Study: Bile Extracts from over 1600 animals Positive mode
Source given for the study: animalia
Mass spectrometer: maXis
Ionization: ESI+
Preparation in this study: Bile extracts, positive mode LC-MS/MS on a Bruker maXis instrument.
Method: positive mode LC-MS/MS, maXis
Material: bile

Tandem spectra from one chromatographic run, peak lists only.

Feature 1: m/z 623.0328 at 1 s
623.031; 95 | 559.018; 6 | 558.017; 35 | 541.012; 15 | 540.006; 100 |
478.976; 8 | 477.991; 43 | 475.995; 28 | 457.987; 6 | 455.987; 18 |
415.971; 18 | 413.975; 17 | 395.963; 6 | 393.971; 30 | 351.957; 7 |
331.953; 11 | 290.930; 6 | 289.944; 10

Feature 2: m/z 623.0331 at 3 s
623.032; 99 | 558.018; 34 | 541.009; 16 | 540.006; 100 | 478.990; 5 |
477.987; 42 | 475.993; 21 | 457.982; 6 | 455.986; 23 | 415.975; 15 |
413.979; 17 | 393.968; 19 | 391.974; 6 | 351.959; 11 | 333.950; 5 |
331.951; 11 | 291.935; 5 | 289.945; 7

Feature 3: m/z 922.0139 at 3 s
922.020; 100 | 622.033; 6

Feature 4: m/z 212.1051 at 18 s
212.104; 9 | 184.073; 20 | 184.047; 5 | 182.128; 4 | 166.067; 4 |
153.036; 4 | 152.058; 4 | 142.090; 3 | 141.103; 5 | 139.092; 6 |
133.038; 3 | 126.008; 5 | 125.989; 3 | 125.072; 4 | 125.002; 100 |
122.072; 3 | 110.069; 3 | 98.986; 32

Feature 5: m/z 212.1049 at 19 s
212.102; 11 | 210.066; 3 | 189.063; 3 | 184.071; 27 | 178.097; 3 |
166.033; 5 | 153.035; 8 | 143.015; 9 | 142.088; 5 | 141.105; 3 |
140.085; 5 | 139.093; 3 | 127.008; 3 | 126.004; 5 | 125.071; 6 |
125.001; 100 | 104.097; 3 | 98.983; 37

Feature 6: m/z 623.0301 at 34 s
623.030; 100 | 558.015; 33 | 541.008; 12 | 540.007; 97 | 477.989; 42 |
475.993; 24 | 457.979; 7 | 455.985; 20 | 415.970; 15 | 413.975; 19 |
411.981; 7 | 393.969; 29 | 353.958; 9 | 351.960; 12 | 333.949; 6 |
331.952; 14 | 291.941; 6 | 289.945; 7

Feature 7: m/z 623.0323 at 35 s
623.030; 89 | 558.016; 33 | 541.007; 9 | 540.005; 100 | 478.990; 7 |
477.989; 43 | 475.992; 22 | 455.986; 21 | 415.974; 18 | 413.974; 13 |
395.968; 7 | 393.971; 23 | 353.955; 7 | 351.960; 11 | 331.953; 12 |
291.940; 6 | 289.941; 9 | 125.993; 7

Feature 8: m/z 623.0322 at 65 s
623.031; 92 | 559.017; 5 | 558.019; 35 | 541.008; 14 | 540.005; 100 |
477.990; 43 | 475.996; 24 | 457.983; 9 | 455.988; 21 | 415.970; 15 |
413.979; 17 | 393.970; 29 | 353.956; 8 | 351.962; 11 | 331.954; 13 |
329.957; 5 | 291.937; 6 | 289.942; 9

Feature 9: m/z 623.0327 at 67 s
623.031; 98 | 558.017; 37 | 541.010; 12 | 540.007; 100 | 478.993; 7 |
477.992; 39 | 475.992; 22 | 457.986; 6 | 455.984; 22 | 415.968; 14 |
413.975; 16 | 393.967; 17 | 351.957; 7 | 331.950; 12 | 291.938; 6 |
289.939; 6 | 287.946; 6 | 269.939; 6

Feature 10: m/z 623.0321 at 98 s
623.034; 95 | 558.016; 39 | 541.006; 12 | 540.007; 100 | 478.991; 5 |
477.989; 41 | 475.992; 23 | 457.982; 7 | 455.987; 20 | 415.974; 13 |
413.978; 13 | 395.970; 6 | 393.969; 21 | 353.955; 5 | 351.960; 7 |
331.953; 15 | 289.942; 7 | 125.993; 5

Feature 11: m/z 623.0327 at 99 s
623.034; 100 | 558.017; 31 | 541.007; 12 | 540.006; 92 | 478.993; 5 |
477.989; 37 | 475.999; 24 | 457.980; 7 | 455.986; 18 | 415.971; 12 |
413.973; 17 | 395.970; 5 | 393.970; 18 | 353.956; 5 | 351.959; 7 |
333.954; 5 | 331.956; 12 | 289.944; 6

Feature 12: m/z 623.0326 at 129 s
623.031; 97 | 559.022; 6 | 558.019; 38 | 541.014; 15 | 540.007; 100 |
478.986; 6 | 477.991; 39 | 475.990; 23 | 457.978; 8 | 455.983; 23 |
415.973; 17 | 413.979; 15 | 393.970; 25 | 351.961; 10 | 331.950; 15 |
291.941; 6 | 289.944; 8 | 287.951; 6

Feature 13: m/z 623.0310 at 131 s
623.031; 96 | 559.022; 7 | 558.016; 32 | 541.015; 12 | 540.008; 100 |
478.989; 6 | 477.989; 43 | 475.992; 28 | 457.982; 9 | 455.986; 19 |
415.969; 17 | 413.979; 17 | 393.972; 22 | 373.964; 6 | 351.955; 9 |
331.950; 15 | 289.940; 7 | 287.948; 6

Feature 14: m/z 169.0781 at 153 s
169.078; 100 | 149.106; 2 | 142.063; 8 | 142.039; 2 | 140.055; 2 |
128.043; 2 | 116.048; 2 | 115.055; 18 | 98.040; 2

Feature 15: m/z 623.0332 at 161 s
623.034; 99 | 558.017; 37 | 541.006; 10 | 540.006; 100 | 477.989; 48 |
475.992; 25 | 457.983; 8 | 455.986; 24 | 415.974; 17 | 413.978; 16 |
395.963; 7 | 393.971; 28 | 353.959; 8 | 351.959; 10 | 331.954; 13 |
329.957; 7 | 289.944; 10 | 274.934; 5

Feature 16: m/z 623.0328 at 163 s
623.032; 90 | 559.030; 6 | 558.017; 34 | 541.009; 11 | 540.006; 100 |
477.987; 38 | 475.994; 20 | 457.980; 8 | 455.990; 22 | 415.972; 14 |
413.975; 14 | 393.972; 26 | 373.964; 7 | 351.956; 7 | 331.952; 13 |
329.959; 6 | 289.941; 8 | 287.948; 7

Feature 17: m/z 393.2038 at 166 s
393.207; 100 | 351.024; 5 | 335.238; 6 | 321.129; 6 | 296.955; 5 |
285.116; 5 | 277.120; 6 | 222.110; 6 | 221.026; 12 | 207.122; 6 |
203.054; 6 | 197.026; 6 | 167.102; 6 | 149.026; 16 | 136.075; 11 |
120.065; 6 | 107.082; 6 | 106.073; 7

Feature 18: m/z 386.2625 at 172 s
386.257; 26 | 355.209; 9 | 354.243; 10 | 343.214; 17 | 314.218; 14 |
313.210; 57 | 313.174; 16 | 302.206; 12 | 302.192; 11 | 273.195; 12 |
273.171; 9 | 272.182; 80 | 270.167; 54 | 242.149; 15 | 241.145; 100 |
239.128; 19 | 178.122; 12 | 98.099; 8

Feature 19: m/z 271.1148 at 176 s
271.115; 100 | 241.170; 10 | 240.167; 44 | 238.152; 9 | 231.053; 16 |
229.018; 8 | 227.143; 6 | 223.137; 6 | 222.144; 6 | 211.148; 6 |
208.146; 18 | 193.120; 6 | 184.112; 7 | 183.005; 7 | 170.115; 9 |
166.131; 6 | 138.120; 6 | 108.081; 6

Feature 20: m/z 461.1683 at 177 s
320.213; 6 | 306.079; 8 | 305.092; 100 | 305.038; 15 | 289.074; 6 |
287.085; 24 | 257.142; 7 | 250.065; 7 | 249.065; 82 | 247.081; 8 |
239.087; 7 | 232.058; 8 | 231.058; 58 | 225.114; 13 | 216.128; 7 |
213.042; 7 | 157.130; 7 | 132.088; 6

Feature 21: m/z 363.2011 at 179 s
361.136; 6 | 333.124; 7 | 235.090; 13 | 223.105; 6 | 217.075; 7 |
209.132; 5 | 208.135; 57 | 205.079; 6 | 181.064; 6 | 167.125; 12 |
166.123; 100 | 164.084; 5 | 154.121; 6 | 152.060; 5 | 138.123; 11 |
124.075; 11 | 110.074; 7 | 109.086; 6

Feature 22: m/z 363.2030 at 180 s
235.086; 5 | 210.090; 4 | 209.136; 7 | 208.134; 78 | 208.085; 3 |
205.084; 8 | 194.128; 3 | 167.125; 13 | 166.124; 100 | 166.058; 4 |
164.078; 3 | 156.074; 7 | 152.066; 4 | 138.130; 8 | 138.112; 4 |
124.076; 8 | 110.077; 8 | 96.044; 8

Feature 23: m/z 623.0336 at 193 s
623.035; 85 | 559.015; 6 | 558.017; 37 | 541.007; 15 | 540.007; 100 |
478.992; 6 | 477.989; 41 | 475.993; 26 | 457.985; 9 | 455.989; 24 |
415.976; 13 | 413.978; 16 | 393.970; 22 | 351.962; 9 | 331.955; 15 |
311.947; 5 | 289.944; 10 | 125.992; 5

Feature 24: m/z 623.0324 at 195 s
623.031; 92 | 559.017; 5 | 558.015; 35 | 541.005; 13 | 540.006; 100 |
478.982; 4 | 477.988; 40 | 475.995; 23 | 455.989; 21 | 415.971; 16 |
413.976; 17 | 395.968; 5 | 393.970; 27 | 353.954; 5 | 351.959; 11 |
331.954; 12 | 290.927; 5 | 289.941; 9

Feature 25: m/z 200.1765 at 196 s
200.175; 5 | 169.155; 17 | 168.151; 100 | 168.107; 5 | 149.015; 2 |
140.126; 6 | 139.125; 84 | 123.080; 2 | 122.097; 4 | 119.093; 3 |
112.121; 3 | 112.094; 3 | 110.068; 2 | 108.072; 3 | 99.080; 2 |
98.072; 8 | 95.082; 6 | 95.054; 2

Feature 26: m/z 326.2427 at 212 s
326.243; 9 | 283.199; 19 | 254.195; 15 | 253.188; 56 | 251.044; 9 |
242.179; 22 | 233.040; 9 | 224.158; 10 | 220.147; 16 | 213.152; 48 |
212.165; 100 | 210.151; 40 | 198.147; 11 | 178.127; 10 | 153.067; 13 |
152.059; 15 | 149.094; 12 | 107.088; 11

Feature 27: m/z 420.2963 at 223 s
420.302; 22 | 367.251; 14 | 306.190; 14 | 275.202; 16 | 263.095; 14 |
233.075; 97 | 230.145; 16 | 229.141; 100 | 215.143; 10 | 214.146; 10 |
196.134; 28 | 178.125; 12 | 173.121; 46 | 160.135; 29 | 155.109; 12 |
142.124; 19 | 137.044; 11 | 109.104; 42

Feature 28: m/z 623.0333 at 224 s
623.030; 94 | 558.015; 36 | 541.010; 13 | 540.006; 100 | 478.991; 7 |
477.993; 38 | 475.992; 23 | 457.980; 9 | 455.986; 24 | 415.969; 14 |
413.977; 18 | 393.972; 23 | 373.966; 7 | 351.958; 12 | 331.950; 15 |
290.924; 6 | 289.946; 7 | 269.937; 8

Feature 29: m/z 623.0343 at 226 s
623.030; 82 | 558.013; 38 | 541.006; 8 | 540.007; 100 | 478.990; 6 |
477.988; 45 | 475.991; 28 | 457.986; 7 | 455.986; 21 | 415.971; 16 |
413.973; 18 | 393.973; 25 | 351.957; 11 | 331.953; 12 | 290.928; 6 |
289.940; 8 | 287.949; 6 | 248.980; 6

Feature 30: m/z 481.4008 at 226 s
481.399; 100 | 479.267; 4 | 464.383; 6 | 462.228; 4 | 421.221; 4 |
388.179; 5 | 343.273; 6 | 342.258; 29 | 294.129; 6 | 293.157; 4 |
289.139; 5 | 267.081; 4 | 213.165; 4 | 178.042; 4 | 176.149; 5 |
141.149; 8 | 140.145; 58 | 123.120; 11
